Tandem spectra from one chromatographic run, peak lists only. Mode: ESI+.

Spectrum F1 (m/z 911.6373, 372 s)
- 33-100%: 911.632
- 8-33%: 104.106, 146.978, 157.048, 184.076, 272.120, 310.280, 346.789, 422.148, 459.248, 519.333, 519.357, 780.330, 894.166

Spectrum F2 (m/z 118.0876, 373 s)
- 33-100%: 118.088
- 0-8%: 75.058, 96.515

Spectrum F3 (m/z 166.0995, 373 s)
- 33-100%: 124.088, 166.099
- 8-33%: 84.047, 84.963, 125.068, 125.984, 126.058, 143.997
- 0-8%: 84.063, 121.071, 147.079, 148.091, 151.069

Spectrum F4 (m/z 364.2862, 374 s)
- 33-100%: 364.285
- 8-33%: 171.106, 223.131
- 0-8%: 96.091, 97.103, 138.056, 208.989, 250.154, 253.140, 321.678, 323.249, 326.053, 333.128, 346.126

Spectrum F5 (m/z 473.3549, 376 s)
- 33-100%: 322.230
- 8-33%: 112.029, 217.129, 223.052, 322.732
- 0-8%: 285.176, 303.186, 323.234, 342.745

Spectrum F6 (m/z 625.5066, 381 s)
- 33-100%: 323.259, 325.238, 622.036
- 8-33%: 322.230, 324.264, 326.243, 473.356, 623.038
- 0-8%: 322.733, 473.856, 540.007

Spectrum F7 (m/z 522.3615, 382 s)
- 33-100%: 184.076, 522.360
- 8-33%: 104.108
- 0-8%: 86.097, 125.001, 185.077, 339.295, 504.345

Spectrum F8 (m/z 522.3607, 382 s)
- 33-100%: 184.075, 522.362
- 8-33%: 104.108, 185.079
- 0-8%: 86.097, 125.003, 339.293, 504.353

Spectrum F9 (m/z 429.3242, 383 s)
- 33-100%: 426.366, 427.212, 429.325
- 8-33%: 85.027, 95.089, 121.102, 126.028, 145.043, 275.230, 302.253, 328.236, 421.282, 427.303, 427.367

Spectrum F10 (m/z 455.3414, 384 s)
- 33-100%: 455.339
- 8-33%: 313.273, 436.294
- 0-8%: 114.052, 115.039, 124.020, 127.150, 140.072, 262.011, 270.904, 285.245, 375.244, 393.270, 453.325

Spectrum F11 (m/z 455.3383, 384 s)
- 33-100%: 455.339
- 8-33%: 313.278
- 0-8%: 115.036, 140.070, 174.106, 205.123, 282.284, 285.243, 314.282, 335.155, 357.243, 363.309, 436.283, 453.314

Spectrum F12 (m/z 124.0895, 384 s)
- 33-100%: 124.088
- 0-8%: 117.959

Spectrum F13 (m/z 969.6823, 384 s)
- 33-100%: 228.091, 233.178, 245.054, 379.281, 401.032, 454.306, 471.346, 475.274, 484.290, 501.192, 522.365, 593.245, 775.266, 791.043

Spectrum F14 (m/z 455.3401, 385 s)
- 33-100%: 455.342
- 8-33%: 313.273
- 0-8%: 115.038, 144.088, 209.786, 211.117, 216.064, 283.300, 285.242, 314.279, 363.290, 403.026, 445.309, 453.207

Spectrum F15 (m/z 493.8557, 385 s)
- 33-100%: 104.109, 184.076
- 8-33%: 125.002, 185.077, 313.278, 478.332

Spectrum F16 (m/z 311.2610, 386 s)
- 33-100%: 311.263
- 8-33%: 83.086, 95.086, 123.119, 130.976, 137.132, 268.155
- 0-8%: 83.050, 109.103, 125.100, 153.126, 237.214, 241.105, 276.291

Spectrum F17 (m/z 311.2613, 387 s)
- 33-100%: 311.261
- 8-33%: 81.072, 85.066, 109.101, 111.109, 121.106, 125.098, 135.120, 165.132, 168.043, 243.075, 251.105, 290.152
- 0-8%: 289.187

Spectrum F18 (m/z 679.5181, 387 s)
- 33-100%: 351.254
- 8-33%: 352.262, 677.442
- 0-8%: 94.935, 139.169, 184.073, 337.099, 348.251, 348.743, 350.293, 512.381, 537.495, 635.913, 677.558

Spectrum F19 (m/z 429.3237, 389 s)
- 33-100%: 429.321
- 8-33%: 267.267, 426.359, 427.352
- 0-8%: 83.089, 111.121, 165.088, 166.091, 183.070, 266.970, 297.116, 300.165, 328.152, 373.204

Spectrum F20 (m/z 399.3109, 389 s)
- 33-100%: 85.029, 399.311
- 8-33%: 82.936, 127.113, 141.000, 229.108, 253.013, 369.021
- 0-8%: 133.066, 185.012, 249.014, 311.192, 384.270, 385.218

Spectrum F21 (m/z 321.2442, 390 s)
- 33-100%: 321.247
- 8-33%: 89.062, 167.021, 273.179, 303.177, 307.700, 319.169
- 0-8%: 131.002, 178.069, 193.047, 230.043, 261.118, 278.937, 319.229

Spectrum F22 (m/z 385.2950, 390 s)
- 33-100%: 385.295
- 8-33%: 367.340
- 0-8%: 85.029, 103.039, 123.047, 184.083, 215.038, 221.188, 225.118, 274.160, 311.155, 328.974, 336.250, 370.307

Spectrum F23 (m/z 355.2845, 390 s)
- 33-100%: 355.289
- 8-33%: 84.045, 107.091, 113.079, 118.123, 121.073, 230.140, 308.932
- 0-8%: 153.022, 270.088, 287.888, 315.142, 316.312, 332.306

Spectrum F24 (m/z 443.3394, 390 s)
- 33-100%: 443.343
- 8-33%: 155.018, 165.092, 426.310
- 0-8%: 118.095, 147.126, 166.100, 204.090, 347.267, 384.954, 404.197, 405.238, 428.295, 441.346

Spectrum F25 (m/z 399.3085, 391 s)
- 33-100%: 399.313
- 8-33%: 85.030, 309.282
- 0-8%: 143.083, 150.024, 159.026, 231.073, 296.292, 349.251, 356.162, 383.333, 396.870, 397.261, 397.284

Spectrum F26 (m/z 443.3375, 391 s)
- 33-100%: 443.339
- 0-8%: 97.090, 117.060, 123.047, 136.108, 151.152, 165.061, 165.092, 207.191, 229.048, 251.126, 294.112, 425.296, 441.266

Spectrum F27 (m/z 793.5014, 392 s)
- 33-100%: 793.509
- 8-33%: 184.070, 351.254, 461.160, 689.451, 747.506
- 0-8%: 327.117, 434.731, 463.304, 469.242, 584.377, 748.510, 749.541, 790.611

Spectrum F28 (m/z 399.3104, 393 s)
- 33-100%: 399.312
- 8-33%: 85.030
- 0-8%: 86.029, 130.088, 144.102, 151.077, 177.053, 187.023, 297.093, 303.907, 310.297, 316.002, 346.731, 397.257

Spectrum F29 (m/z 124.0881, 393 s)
- 33-100%: 124.088
- 8-33%: 123.094
- 0-8%: 123.055, 124.041, 124.064

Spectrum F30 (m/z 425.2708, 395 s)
- 33-100%: 425.273
- 0-8%: 80.954, 126.137, 144.101, 149.024, 176.893, 237.051, 252.990, 266.254, 339.218, 371.690, 409.346, 422.758, 423.352

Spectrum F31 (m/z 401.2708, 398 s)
- 33-100%: 399.312, 401.270
- 8-33%: 311.244
- 0-8%: 131.085

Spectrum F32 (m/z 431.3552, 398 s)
- 33-100%: 151.077, 431.356
- 8-33%: 152.078, 165.095, 189.095, 413.350
- 0-8%: 81.070, 131.004, 136.930, 173.120, 191.112, 291.077, 297.147, 429.224

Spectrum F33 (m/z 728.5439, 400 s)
- 33-100%: 377.270
- 8-33%: 374.262, 374.764, 378.273
- 0-8%: 551.403, 551.905

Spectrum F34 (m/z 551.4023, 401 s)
- 33-100%: 374.263, 374.760
- 8-33%: 131.004, 184.080, 197.122, 206.130, 243.144, 337.209, 371.229, 375.266, 376.266, 548.372
- 0-8%: 461.272, 549.381

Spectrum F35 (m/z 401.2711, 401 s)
- 33-100%: 399.313, 401.272
- 8-33%: 399.278
- 0-8%: 85.029, 341.273

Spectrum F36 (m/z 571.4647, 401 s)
- 33-100%: 89.061, 313.275, 371.232, 555.311, 571.473
- 8-33%: 104.109, 133.088, 140.073, 155.011, 216.904, 314.274, 372.232, 505.069, 553.435

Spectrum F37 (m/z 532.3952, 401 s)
- 33-100%: 532.398
- 8-33%: 136.077, 146.988, 205.137, 295.153, 337.208, 338.228, 355.754, 420.494, 473.267, 512.399
- 0-8%: 354.179, 530.230, 530.321

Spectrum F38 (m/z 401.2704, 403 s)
- 33-100%: 399.315, 401.269
- 0-8%: 85.029

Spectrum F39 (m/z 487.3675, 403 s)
- 33-100%: 487.364
- 0-8%: 152.077, 162.116, 172.059, 176.988, 179.085, 186.080, 190.069, 313.272, 314.288, 374.266, 377.275, 443.255, 484.368

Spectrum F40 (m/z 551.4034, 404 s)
- 33-100%: 374.263, 374.765
- 8-33%: 337.207, 375.266
- 0-8%: 149.013, 184.075, 197.121, 263.241, 319.193, 337.272, 338.213, 394.779, 548.385

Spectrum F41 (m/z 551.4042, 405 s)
- 33-100%: 374.264, 374.763
- 8-33%: 206.126, 337.206, 355.222, 375.264
- 0-8%: 104.108, 197.123, 338.214, 377.267, 428.263, 548.391, 549.350, 551.408

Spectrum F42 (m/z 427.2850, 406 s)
- 33-100%: 427.285
- 8-33%: 85.007, 85.031, 131.004, 132.005, 136.016, 144.102, 309.843, 323.013, 355.217, 374.233, 374.750, 409.345, 425.193

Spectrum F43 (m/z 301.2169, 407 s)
- 33-100%: 301.216
- 8-33%: 202.135, 222.162
- 0-8%: 97.104, 109.102, 149.013, 150.101, 153.130, 164.155, 183.143, 184.073, 191.134, 219.136, 265.221

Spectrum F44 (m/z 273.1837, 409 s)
- 33-100%: 273.183
- 8-33%: 124.088, 230.218
- 0-8%: 75.045, 135.083, 139.068, 140.067, 167.034, 167.109, 180.086, 222.128, 231.142, 249.211, 271.314

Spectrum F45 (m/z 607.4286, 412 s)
- 33-100%: 165.093
- 8-33%: 166.095, 431.395, 432.390
- 0-8%: 97.104, 111.117, 137.099, 605.306

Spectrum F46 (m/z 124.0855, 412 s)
- 33-100%: 124.089
- 0-8%: 83.065, 95.051

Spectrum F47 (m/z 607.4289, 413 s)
- 33-100%: 165.093, 431.395
- 8-33%: 166.096, 432.396
- 0-8%: 83.086, 97.103, 113.013, 131.044, 137.100, 431.316

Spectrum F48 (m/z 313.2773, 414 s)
- 33-100%: 149.064, 313.280
- 8-33%: 95.087, 181.089, 311.261
- 0-8%: 80.950, 81.072, 109.106, 121.101, 171.135, 208.826, 227.246, 239.256, 286.093

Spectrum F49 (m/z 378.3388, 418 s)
- 33-100%: 378.338
- 8-33%: 281.205
- 0-8%: 124.023, 155.020, 177.096, 209.054, 231.145, 264.273, 296.157, 309.170, 311.199, 312.198, 359.260, 376.181

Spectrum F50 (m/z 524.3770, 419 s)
- 33-100%: 184.076, 524.376
- 8-33%: 104.109, 185.080, 341.316, 522.363
- 0-8%: 125.001, 258.114, 339.293, 506.373

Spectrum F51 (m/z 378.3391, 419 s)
- 33-100%: 378.340
- 8-33%: 99.084, 149.027, 173.089, 195.125, 232.125, 311.201, 312.206, 327.711, 355.187, 358.284, 359.233, 365.949
- 0-8%: 330.947

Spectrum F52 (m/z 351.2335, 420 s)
- 33-100%: 351.234
- 8-33%: 105.070, 131.001
- 0-8%: 119.085, 137.015, 174.994, 190.019, 230.152, 231.124, 231.140, 240.240, 263.130, 331.259, 335.313

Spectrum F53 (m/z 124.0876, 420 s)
- 33-100%: 124.089
- 0-8%: 78.033, 83.061, 107.067

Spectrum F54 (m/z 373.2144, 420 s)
- 33-100%: 373.218
- 8-33%: 249.165, 350.261
- 0-8%: 121.035, 135.123, 159.123, 186.119, 190.097, 193.200, 240.145, 270.135, 295.191, 331.238, 371.262

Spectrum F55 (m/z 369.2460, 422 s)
- 33-100%: 350.262
- 8-33%: 149.010, 313.213, 331.222, 350.760, 367.149
- 0-8%: 75.046, 109.103, 167.014, 181.089, 273.268, 317.147, 319.289, 332.241

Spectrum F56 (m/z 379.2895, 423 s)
- 33-100%: 377.270, 379.286
- 8-33%: 123.123, 343.841
- 0-8%: 121.101, 197.077, 229.152, 240.251, 243.173, 282.120, 297.783, 332.289, 343.188, 357.756

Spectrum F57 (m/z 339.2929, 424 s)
- 33-100%: 337.108, 339.294
- 0-8%: 81.072, 95.090

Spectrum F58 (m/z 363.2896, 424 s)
- 33-100%: 108.091, 109.104, 149.016, 153.107, 154.023, 164.073, 176.994, 215.055, 221.116, 223.052, 334.227, 339.229, 345.238, 361.190

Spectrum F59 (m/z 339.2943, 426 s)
- 33-100%: 337.109, 339.296
- 0-8%: 121.102, 337.045, 337.166

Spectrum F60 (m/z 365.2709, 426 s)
- 33-100%: 365.274
- 8-33%: 151.099
- 0-8%: 97.064, 121.068, 133.109, 155.012, 168.991, 208.980, 262.106, 277.183, 277.207, 306.173, 357.227, 363.233

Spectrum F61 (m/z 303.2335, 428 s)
- 33-100%: 303.233
- 0-8%: 107.072, 119.087, 135.081, 135.121, 149.131, 152.078, 177.162, 184.077, 189.130, 190.025, 191.189, 193.161, 287.249

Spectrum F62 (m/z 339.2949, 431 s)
- 33-100%: 337.109
- 8-33%: 339.294

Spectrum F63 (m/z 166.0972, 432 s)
- 33-100%: 124.089, 166.100
- 0-8%: 89.062, 107.063, 125.071, 142.143, 149.069, 149.085

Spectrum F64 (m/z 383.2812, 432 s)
- 33-100%: 383.284
- 8-33%: 84.082, 172.074, 211.052, 381.143, 381.241
- 0-8%: 82.936, 207.215, 275.088, 325.214, 326.952, 337.021, 377.205, 381.178

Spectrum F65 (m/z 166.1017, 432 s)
- 33-100%: 124.089, 166.101
- 8-33%: 107.062, 125.070, 125.085, 149.089
- 0-8%: 82.030, 148.091, 151.011

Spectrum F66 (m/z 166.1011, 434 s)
- 33-100%: 124.088, 166.098
- 8-33%: 125.086
- 0-8%: 83.062, 98.073, 125.065, 149.074

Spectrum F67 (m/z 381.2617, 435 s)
- 33-100%: 379.288, 381.267
- 8-33%: 122.990, 123.041, 147.019, 150.087, 177.023, 184.216, 195.107, 235.147, 311.303, 331.117, 335.275, 379.185

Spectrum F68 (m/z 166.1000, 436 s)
- 33-100%: 124.089, 166.101
- 8-33%: 125.075, 148.083
- 0-8%: 82.025, 107.968, 123.096, 124.046, 138.069, 139.090, 149.116

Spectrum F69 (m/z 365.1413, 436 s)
- 33-100%: 365.138
- 8-33%: 363.147
- 0-8%: 82.949, 99.042, 107.966, 131.001, 179.106, 193.123, 215.187, 233.222, 241.994, 261.154, 278.139, 347.141

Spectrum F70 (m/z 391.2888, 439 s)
- 33-100%: 391.288
- 8-33%: 111.044, 207.117, 263.220, 303.230
- 0-8%: 116.070, 154.094, 158.038, 169.159, 251.128, 324.050, 345.233, 348.313, 389.252

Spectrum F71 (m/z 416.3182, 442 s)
- 33-100%: 416.319
- 8-33%: 123.047
- 0-8%: 101.074, 103.045, 148.014, 155.017, 191.001, 206.116, 219.096, 255.239, 295.293, 298.977, 313.210, 399.176

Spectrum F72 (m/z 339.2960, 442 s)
- 33-100%: 337.109
- 0-8%: 163.076

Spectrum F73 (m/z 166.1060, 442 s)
- 33-100%: 124.089
- 8-33%: 125.077, 125.091
- 0-8%: 83.062, 97.078, 124.117

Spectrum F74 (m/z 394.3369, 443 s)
- 33-100%: 306.280, 324.290
- 8-33%: 109.057, 121.048, 135.125, 249.107, 307.290, 325.307, 337.104, 341.016, 373.226
- 0-8%: 256.957, 341.746, 391.031

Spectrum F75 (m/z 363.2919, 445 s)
- 33-100%: 363.293
- 8-33%: 82.946, 95.085, 184.077, 361.417
- 0-8%: 147.005, 191.022, 249.083, 287.109, 348.155, 361.126

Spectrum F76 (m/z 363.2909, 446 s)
- 33-100%: 363.292
- 8-33%: 101.057, 134.024, 177.019, 304.249, 308.127
- 0-8%: 80.951, 175.129, 226.952, 229.121, 245.076, 345.235, 361.238, 361.315

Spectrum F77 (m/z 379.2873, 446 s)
- 33-100%: 379.290
- 8-33%: 114.138, 333.299, 377.145
- 0-8%: 81.070, 83.087, 99.113, 237.105, 295.197, 320.155, 321.177, 321.202, 331.065, 337.113

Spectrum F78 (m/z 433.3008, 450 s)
- 33-100%: 433.302
- 8-33%: 205.188, 207.805, 216.054, 233.151, 339.279, 371.350, 431.328
- 0-8%: 245.153, 337.278, 349.193, 359.266, 365.316, 371.201

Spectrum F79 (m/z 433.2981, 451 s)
- 33-100%: 433.297
- 8-33%: 111.076, 151.075, 155.970, 158.966, 162.013, 214.993, 310.279, 333.928, 365.307, 431.241, 431.299
- 0-8%: 87.041, 191.017

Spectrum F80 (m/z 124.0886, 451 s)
- 33-100%: 124.089
- 0-8%: 83.061, 84.044

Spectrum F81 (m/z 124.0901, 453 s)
- 33-100%: 124.088
- 0-8%: 83.063

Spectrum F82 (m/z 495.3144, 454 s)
- 33-100%: 495.314
- 8-33%: 184.074, 313.276, 493.346
- 0-8%: 80.950, 90.976, 95.088, 123.044, 140.072, 185.051, 197.082, 395.224, 396.188, 427.277

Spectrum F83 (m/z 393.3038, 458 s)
- 33-100%: 393.305
- 8-33%: 127.147, 327.242, 337.102, 375.339, 377.332
- 0-8%: 132.079, 162.898, 195.125, 217.148, 232.145, 306.258, 319.209, 391.224

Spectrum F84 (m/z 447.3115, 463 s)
- 33-100%: 447.316
- 8-33%: 399.250, 445.253
- 0-8%: 122.028, 123.105, 179.076, 183.048, 239.123, 344.071, 382.975, 406.209, 430.181, 445.287, 445.366

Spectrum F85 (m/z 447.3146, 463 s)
- 33-100%: 447.315
- 8-33%: 445.247
- 0-8%: 90.975, 123.034, 133.100, 137.098, 151.084, 184.051, 184.890, 262.868, 279.081, 296.301, 313.214, 389.153

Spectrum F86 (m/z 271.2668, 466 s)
- 33-100%: 85.101, 97.102, 111.119, 229.063, 230.142, 230.222, 231.000, 255.158, 257.130
- 8-33%: 167.150, 256.267

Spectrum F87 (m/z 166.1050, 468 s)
- 33-100%: 124.089
- 8-33%: 125.086, 148.088, 149.094
- 0-8%: 107.061

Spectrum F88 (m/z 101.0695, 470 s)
- 33-100%: 101.072
- 0-8%: 83.089

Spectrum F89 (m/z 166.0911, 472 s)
- 33-100%: 124.089
- 0-8%: 81.045, 125.074, 148.088

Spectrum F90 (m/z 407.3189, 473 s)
- 33-100%: 407.317
- 8-33%: 249.109, 344.313
- 0-8%: 80.950, 90.978, 117.060, 182.131, 211.048, 258.921, 261.160, 305.232, 307.193, 337.113, 347.183

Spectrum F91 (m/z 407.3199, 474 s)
- 33-100%: 407.319
- 0-8%: 84.082, 125.053, 149.028, 174.109, 178.971, 265.086, 271.121, 289.212, 343.230, 362.320, 388.195, 405.186, 405.294

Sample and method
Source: Homo sapiens
MS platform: impact
Time: day 0
Method: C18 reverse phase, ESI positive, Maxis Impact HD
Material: feces
Extract: ethanol-water (9:1)
Clinical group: healthy
Title: Malawi Legume Study
Accession: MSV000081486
